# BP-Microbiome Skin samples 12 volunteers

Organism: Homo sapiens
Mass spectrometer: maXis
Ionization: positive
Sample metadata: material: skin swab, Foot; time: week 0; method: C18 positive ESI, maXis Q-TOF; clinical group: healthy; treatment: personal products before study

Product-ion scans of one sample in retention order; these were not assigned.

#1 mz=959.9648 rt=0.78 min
#mz	Height
959.968	1.000
431.929	0.229
335.911	0.215
819.766	0.180
495.979	0.162
759.184	0.158
697.715	0.109
939.729	0.109
464.692	0.102
946.170	0.095
940.729	0.092
875.966	0.085
772.481	0.081
843.881	0.067

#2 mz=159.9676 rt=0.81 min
#mz	Height
113.963	1.000
141.958	0.769
115.979	0.596
142.957	0.500
128.037	0.490
112.952	0.471
148.975	0.461
113.979	0.452
97.967	0.423
131.972	0.404
159.969	0.404

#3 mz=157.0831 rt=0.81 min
#mz	Height
112.084	1.000
157.084	0.762
139.977	0.408

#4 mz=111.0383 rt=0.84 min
#mz	Height
97.029	1.000
99.014	0.938
88.020	0.674
87.004	0.496
99.950	0.442
102.052	0.132

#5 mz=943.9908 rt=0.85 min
#mz	Height
943.994	1.000
545.930	0.179
212.095	0.162
556.802	0.162
298.870	0.147
106.952	0.144
327.137	0.126
748.773	0.109
860.203	0.106
754.605	0.085
757.902	0.085
616.681	0.076
580.910	0.068
927.144	0.024

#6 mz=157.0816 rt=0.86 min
#mz	Height
157.082	1.000
139.966	0.390
141.081	0.341
79.910	0.336
139.081	0.301
149.979	0.242
112.094	0.193

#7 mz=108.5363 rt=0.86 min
#mz	Height
98.016	1.000
97.029	0.988
96.011	0.614

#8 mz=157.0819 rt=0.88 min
#mz	Height
157.084	1.000
110.072	0.405
112.084	0.405
116.002	0.315
139.992	0.280
139.961	0.255
97.062	0.185
121.970	0.175
154.801	0.065

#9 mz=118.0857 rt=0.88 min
#mz	Height
118.086	1.000
117.052	0.278
118.035	0.222
116.966	0.187

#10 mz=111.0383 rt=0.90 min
#mz	Height
88.022	1.000
97.027	0.547
99.013	0.387
87.002	0.269
97.011	0.264

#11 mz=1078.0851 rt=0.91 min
#mz	Height
157.084	1.000
638.920	0.292
97.054	0.288
158.082	0.288
596.451	0.288
157.113	0.274
907.869	0.224
619.726	0.215
598.760	0.183
916.299	0.178
914.440	0.164
750.576	0.160
755.032	0.142
1040.732	0.142

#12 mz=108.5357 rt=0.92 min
#mz	Height
82.998	1.000
89.962	0.984
90.945	0.633

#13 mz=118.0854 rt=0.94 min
#mz	Height
118.084	1.000
99.046	0.341
100.036	0.308
100.050	0.232
81.886	0.147

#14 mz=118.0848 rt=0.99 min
#mz	Height
118.085	1.000
91.055	0.330
99.954	0.263
100.025	0.254

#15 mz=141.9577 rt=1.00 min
#mz	Height
82.027	1.000
124.940	0.387
87.026	0.381
125.056	0.335

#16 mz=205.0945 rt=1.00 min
#mz	Height
188.072	1.000
189.071	0.490
118.068	0.451
205.096	0.398
146.059	0.315
185.984	0.272
142.947	0.257
159.085	0.243
163.938	0.243
179.002	0.238
186.032	0.180
180.975	0.170
130.060	0.155
103.051	0.141

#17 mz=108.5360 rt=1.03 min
#mz	Height
96.011	1.000
106.033	0.955
90.950	0.940
87.006	0.880
98.012	0.880
77.995	0.821

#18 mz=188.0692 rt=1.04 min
#mz	Height
188.068	1.000
146.055	0.904
166.971	0.672
165.958	0.464
186.087	0.456
118.063	0.448
143.081	0.448
93.069	0.440
144.074	0.440
99.044	0.432
165.981	0.400
131.974	0.392
116.075	0.384
128.068	0.384

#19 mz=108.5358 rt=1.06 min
#mz	Height
86.998	1.000
96.009	0.831
98.986	0.569
99.911	0.569

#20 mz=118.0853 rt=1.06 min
#mz	Height
118.083	1.000
91.053	0.375
80.944	0.292
100.953	0.161

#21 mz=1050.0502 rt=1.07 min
#mz	Height
129.050	1.000
130.053	0.406
94.993	0.333
804.661	0.333
1005.946	0.285
776.751	0.279
727.044	0.260
987.182	0.236
833.259	0.230
852.988	0.224
862.572	0.224
912.060	0.224
484.898	0.218
532.901	0.218

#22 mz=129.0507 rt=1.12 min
#mz	Height
105.519	1.000
121.897	0.747
98.509	0.557
83.048	0.494

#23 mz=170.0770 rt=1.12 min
#mz	Height
148.974	1.000
159.007	0.897
148.028	0.793
142.962	0.741
145.999	0.707

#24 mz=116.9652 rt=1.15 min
#mz	Height
116.969	1.000
98.056	0.742

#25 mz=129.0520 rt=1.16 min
#mz	Height
129.050	1.000
119.017	0.444
111.044	0.426
107.947	0.296
113.965	0.259
101.059	0.210

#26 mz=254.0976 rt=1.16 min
#mz	Height
97.080	1.000
159.117	0.775
78.032	0.613
230.968	0.550
183.913	0.513
210.961	0.513
213.922	0.500
232.942	0.475
166.093	0.450
87.041	0.275
239.151	0.163
93.065	0.125

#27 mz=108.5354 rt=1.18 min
#mz	Height
87.003	1.000
97.031	0.710
98.012	0.333
97.089	0.188

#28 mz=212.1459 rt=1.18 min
#mz	Height
108.089	1.000
188.967	0.987
207.138	0.886
195.123	0.798
152.078	0.785
193.099	0.620
206.990	0.607
176.930	0.570
133.084	0.519
194.943	0.494
162.009	0.481
149.058	0.380
118.952	0.354

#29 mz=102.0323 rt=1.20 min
#mz	Height
88.021	1.000
89.022	0.778
97.033	0.756
79.015	0.555

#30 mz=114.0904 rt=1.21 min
#mz	Height
114.090	1.000
113.058	0.439
113.979	0.291
114.068	0.263
113.962	0.216

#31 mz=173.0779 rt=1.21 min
#mz	Height
127.080	1.000
173.080	0.676
155.102	0.529
148.973	0.427
97.062	0.272

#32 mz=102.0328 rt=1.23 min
#mz	Height
88.023	1.000
97.028	0.896
98.026	0.556
86.026	0.459
79.013	0.400
88.086	0.096

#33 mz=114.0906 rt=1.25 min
#mz	Height
114.089	1.000
87.045	0.404

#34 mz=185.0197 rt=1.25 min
#mz	Height
162.975	1.000
114.960	0.807
149.058	0.807
131.971	0.670
141.957	0.659
124.049	0.625
157.996	0.625
128.947	0.603
143.993	0.603
162.007	0.591
159.961	0.568
139.076	0.500
160.971	0.500
141.048	0.466

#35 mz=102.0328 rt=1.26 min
#mz	Height
79.020	1.000
97.027	0.975
100.034	0.949
98.030	0.886
88.025	0.797

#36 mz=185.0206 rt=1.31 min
#mz	Height
115.045	1.000
84.967	0.820
167.050	0.769
143.957	0.744
139.999	0.718
143.974	0.718
179.987	0.718
161.970	0.705
157.996	0.667
126.092	0.628
109.063	0.590
141.090	0.500
133.968	0.487

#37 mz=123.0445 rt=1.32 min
#mz	Height
88.021	1.000
90.907	0.664
97.025	0.646
111.036	0.611
82.019	0.540
92.088	0.416
119.108	0.177

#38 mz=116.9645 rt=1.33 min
#mz	Height
116.966	1.000
98.951	0.573
90.088	0.476
99.048	0.468
99.953	0.266

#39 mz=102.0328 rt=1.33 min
#mz	Height
88.020	1.000
97.027	0.351
93.077	0.122
97.953	0.117

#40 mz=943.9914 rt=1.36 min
#mz	Height
943.987	1.000
864.096	0.161
671.309	0.123
725.131	0.123
584.980	0.121
784.115	0.119
596.931	0.114
129.047	0.105
811.702	0.105
849.734	0.105
220.922	0.098
711.979	0.095
886.883	0.088
206.927	0.086

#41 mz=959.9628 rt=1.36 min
#mz	Height
959.960	1.000
685.834	0.468
402.781	0.405
879.899	0.374
859.940	0.361
444.894	0.304
955.578	0.304
851.961	0.291
881.928	0.291
360.845	0.285
771.049	0.266
756.796	0.253
904.924	0.253
891.696	0.247

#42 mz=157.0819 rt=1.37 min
#mz	Height
157.083	1.000
102.094	0.631
139.980	0.301
116.970	0.113

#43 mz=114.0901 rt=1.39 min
#mz	Height
114.092	1.000
108.957	0.134

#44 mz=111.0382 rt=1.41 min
#mz	Height
96.013	1.000
98.856	0.933
88.022	0.865
97.027	0.865
87.003	0.824
99.010	0.500
91.025	0.135

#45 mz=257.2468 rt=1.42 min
#mz	Height
90.060	1.000
172.140	0.908
223.007	0.861
103.077	0.831
145.121	0.831
238.009	0.754
157.991	0.662
253.129	0.662
142.850	0.584
101.055	0.569
121.102	0.539
241.114	0.539
153.129	0.523
239.154	0.492

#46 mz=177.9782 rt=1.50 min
#mz	Height
99.950	1.000
147.036	0.679
136.073	0.532
136.951	0.532
141.953	0.532
159.961	0.532
137.067	0.523
131.970	0.459
133.066	0.459
158.987	0.431
149.989	0.376
135.938	0.358
112.955	0.339
150.009	0.193

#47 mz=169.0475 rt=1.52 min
#mz	Height
144.961	1.000
169.050	0.918
151.011	0.754
100.937	0.639
121.087	0.606
149.940	0.328
160.032	0.098

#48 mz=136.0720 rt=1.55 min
#mz	Height
126.009	1.000
136.071	0.802
92.950	0.517
117.088	0.474
124.035	0.405

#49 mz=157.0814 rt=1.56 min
#mz	Height
157.084	1.000
138.987	0.445
84.013	0.324
114.971	0.306
139.966	0.243

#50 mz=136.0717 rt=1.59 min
#mz	Height
136.073	1.000
99.933	0.475
91.053	0.374
108.056	0.361
116.961	0.285

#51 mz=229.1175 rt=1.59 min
#mz	Height
118.089	1.000
207.136	0.503
175.108	0.383
159.971	0.362
162.009	0.349
211.103	0.148

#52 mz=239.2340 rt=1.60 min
#mz	Height
177.092	1.000
133.084	0.694
224.176	0.681
95.047	0.639
221.103	0.625
85.099	0.611
222.230	0.611
219.966	0.583
201.862	0.528
173.104	0.444
89.061	0.167

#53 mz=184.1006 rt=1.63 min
#mz	Height
160.969	1.000
159.966	0.985
141.958	0.730
156.145	0.650
159.999	0.576
177.976	0.569
123.080	0.525
143.936	0.431
113.961	0.423
125.056	0.409
164.945	0.409
165.093	0.409
114.949	0.365
89.939	0.358

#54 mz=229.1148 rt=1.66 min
#mz	Height
229.118	1.000
97.101	0.573
194.128	0.573
118.084	0.521
205.004	0.453
147.077	0.444
193.121	0.444
157.986	0.419
204.970	0.410
145.960	0.402
201.010	0.299
205.970	0.273
159.971	0.128

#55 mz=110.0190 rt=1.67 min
#mz	Height
99.010	1.000
79.015	0.804
87.006	0.785
110.019	0.437
97.029	0.424
98.014	0.405
100.032	0.386
88.023	0.342
96.027	0.203

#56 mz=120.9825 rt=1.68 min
#mz	Height
79.022	1.000
88.021	0.874
97.030	0.728
106.035	0.660
91.051	0.612
111.040	0.592
84.958	0.563
102.970	0.534
97.989	0.466
80.082	0.155
79.093	0.078

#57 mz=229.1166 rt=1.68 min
#mz	Height
183.115	1.000
229.115	0.780
162.014	0.447
118.082	0.411
187.170	0.411
159.967	0.390
100.989	0.376
210.979	0.326
212.109	0.305
97.967	0.298
207.130	0.277

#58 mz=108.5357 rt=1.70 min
#mz	Height
87.004	1.000
97.026	0.497
90.949	0.343
96.011	0.284

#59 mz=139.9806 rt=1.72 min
#mz	Height
139.983	1.000
116.963	0.552
121.976	0.408
82.025	0.356
93.073	0.351
102.971	0.351
113.096	0.322
109.038	0.310
95.047	0.299
126.957	0.264
113.958	0.236
116.129	0.109
100.040	0.080

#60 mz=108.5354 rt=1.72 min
#mz	Height
87.003	1.000
107.015	0.500
106.033	0.451
90.948	0.385
96.009	0.385
97.932	0.361

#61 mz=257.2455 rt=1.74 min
#mz	Height
257.246	1.000
212.935	0.465
177.118	0.439
117.095	0.420
239.145	0.395
103.073	0.388
205.180	0.388
85.104	0.369
199.028	0.293
89.057	0.280
240.151	0.280
137.149	0.274
139.109	0.274
196.133	0.261

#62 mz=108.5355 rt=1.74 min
#mz	Height
96.006	1.000
86.002	0.910
87.003	0.896
89.964	0.552
105.009	0.328

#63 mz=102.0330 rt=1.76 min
#mz	Height
88.024	1.000
97.025	0.831
79.015	0.732

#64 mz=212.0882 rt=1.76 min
#mz	Height
125.991	1.000
82.026	0.933
207.136	0.933
212.086	0.743
130.088	0.716
194.941	0.689
166.991	0.676
115.998	0.635
181.125	0.595
188.983	0.554
149.945	0.135

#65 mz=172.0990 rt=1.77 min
#mz	Height
172.102	1.000
127.074	0.917
140.986	0.847
132.004	0.792
131.928	0.736
109.098	0.722
149.945	0.722
125.092	0.597
114.092	0.514
126.058	0.431
167.899	0.083

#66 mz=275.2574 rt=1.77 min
#mz	Height
258.241	1.000
257.252	0.834
228.979	0.750
182.911	0.714
192.106	0.702
214.921	0.667
176.912	0.643
236.016	0.619
180.088	0.583
192.953	0.500
211.007	0.452
253.872	0.452
257.066	0.428

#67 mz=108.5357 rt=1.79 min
#mz	Height
90.022	1.000
87.004	0.863
90.955	0.740
89.960	0.658
99.086	0.411
99.110	0.233
99.034	0.192
98.065	0.178

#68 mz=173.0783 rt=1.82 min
#mz	Height
173.078	1.000
112.117	0.458
103.079	0.369
89.939	0.298
155.106	0.268
153.944	0.262

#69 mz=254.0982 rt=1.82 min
#mz	Height
170.000	1.000
127.155	0.673
217.200	0.482
204.936	0.473
218.089	0.473
239.138	0.436
172.100	0.391
125.094	0.373
173.101	0.373
97.989	0.364
184.952	0.364
190.166	0.364
163.041	0.318
194.999	0.146

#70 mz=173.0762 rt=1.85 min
#mz	Height
173.079	1.000
128.017	0.395
155.064	0.388
154.095	0.382
95.042	0.331
156.961	0.306
159.067	0.306
150.014	0.299

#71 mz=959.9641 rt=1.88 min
#mz	Height
959.954	1.000
677.975	0.365
434.685	0.347
783.125	0.347
697.788	0.335
718.978	0.317
502.450	0.311
523.103	0.305
794.257	0.305
195.038	0.293
383.127	0.281
424.868	0.275
845.799	0.270
638.759	0.251

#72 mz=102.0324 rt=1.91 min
#mz	Height
79.016	1.000
99.532	0.651
90.524	0.603
88.024	0.428
90.761	0.198
97.823	0.143
90.652	0.111

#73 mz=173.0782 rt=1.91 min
#mz	Height
173.081	1.000
114.090	0.593
160.039	0.558
140.074	0.549
151.946	0.478
127.007	0.451
155.106	0.442
149.939	0.363
155.066	0.319

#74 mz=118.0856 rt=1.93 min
#mz	Height
118.083	1.000
111.964	0.245
113.960	0.195

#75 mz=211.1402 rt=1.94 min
#mz	Height
211.143	1.000
192.131	0.590
195.119	0.465
193.116	0.438
116.073	0.347
192.953	0.347
130.084	0.333
195.143	0.299
207.050	0.299
196.125	0.292
188.934	0.278
207.135	0.278
209.166	0.188
135.077	0.160

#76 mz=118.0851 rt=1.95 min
#mz	Height
107.518	1.000
118.087	0.752
79.063	0.447
107.328	0.279
113.965	0.174
106.516	0.079

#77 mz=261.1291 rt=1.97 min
#mz	Height
261.128	1.000
193.011	0.145
180.019	0.114
161.986	0.103
132.100	0.101
178.980	0.099
217.109	0.090
227.129	0.088
237.944	0.084
155.106	0.083
203.036	0.081
192.966	0.061
220.048	0.059
225.132	0.053

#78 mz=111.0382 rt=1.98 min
#mz	Height
90.528	1.000
98.510	0.763
108.533	0.542
98.493	0.511
99.013	0.489
88.025	0.397
99.530	0.145
98.696	0.137
100.410	0.092

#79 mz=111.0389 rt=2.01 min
#mz	Height
99.012	1.000
87.002	0.722
88.025	0.532
96.007	0.278
106.032	0.254
87.017	0.250
105.013	0.250
82.022	0.198
100.031	0.169
90.035	0.149
98.995	0.145
97.111	0.137
107.955	0.105

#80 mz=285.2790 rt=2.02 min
#mz	Height
285.283	1.000
225.105	0.833
103.073	0.619
165.165	0.556
277.714	0.540
99.044	0.508
107.083	0.508
226.105	0.500
186.154	0.468
273.036	0.468
181.899	0.405
228.038	0.397
245.071	0.365
260.911	0.317

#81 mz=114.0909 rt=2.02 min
#mz	Height
114.090	1.000
96.077	0.346

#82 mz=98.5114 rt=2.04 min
#mz	Height
88.019	1.000
86.998	0.182

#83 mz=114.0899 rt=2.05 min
#mz	Height
114.091	1.000
80.033	0.287
97.060	0.287
96.075	0.220

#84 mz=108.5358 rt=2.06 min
#mz	Height
98.014	1.000
100.026	0.944
96.010	0.887
87.000	0.817
105.014	0.535
99.030	0.183

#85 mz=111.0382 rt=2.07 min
#mz	Height
87.004	1.000
99.014	0.613
96.007	0.356
97.026	0.356
91.021	0.345
88.021	0.319
100.014	0.293
79.013	0.283
87.109	0.162

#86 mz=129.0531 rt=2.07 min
#mz	Height
98.510	1.000
129.050	0.827

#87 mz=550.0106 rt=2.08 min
#mz	Height
526.982	1.000
115.962	0.661
253.986	0.651
449.814	0.651
300.964	0.578
322.936	0.550
349.133	0.459
399.906	0.459
133.966	0.440
539.013	0.440
547.353	0.440
533.131	0.413
257.043	0.404
184.955	0.367

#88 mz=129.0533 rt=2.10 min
#mz	Height
111.968	1.000
77.997	0.640
110.020	0.595
117.116	0.469
113.967	0.387
97.989	0.180

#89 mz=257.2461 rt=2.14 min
#mz	Height
257.245	1.000
89.057	0.271
115.073	0.260
125.105	0.260
239.142	0.253
181.149	0.234
200.003	0.234
130.047	0.231
97.064	0.220
133.086	0.205
111.082	0.198
209.987	0.194
214.941	0.190
193.135	0.187

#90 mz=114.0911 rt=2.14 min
#mz	Height
114.092	1.000
95.173	0.282

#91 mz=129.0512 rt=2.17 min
#mz	Height
101.025	1.000
87.002	0.729
98.012	0.670
113.064	0.670
111.046	0.541
129.049	0.435
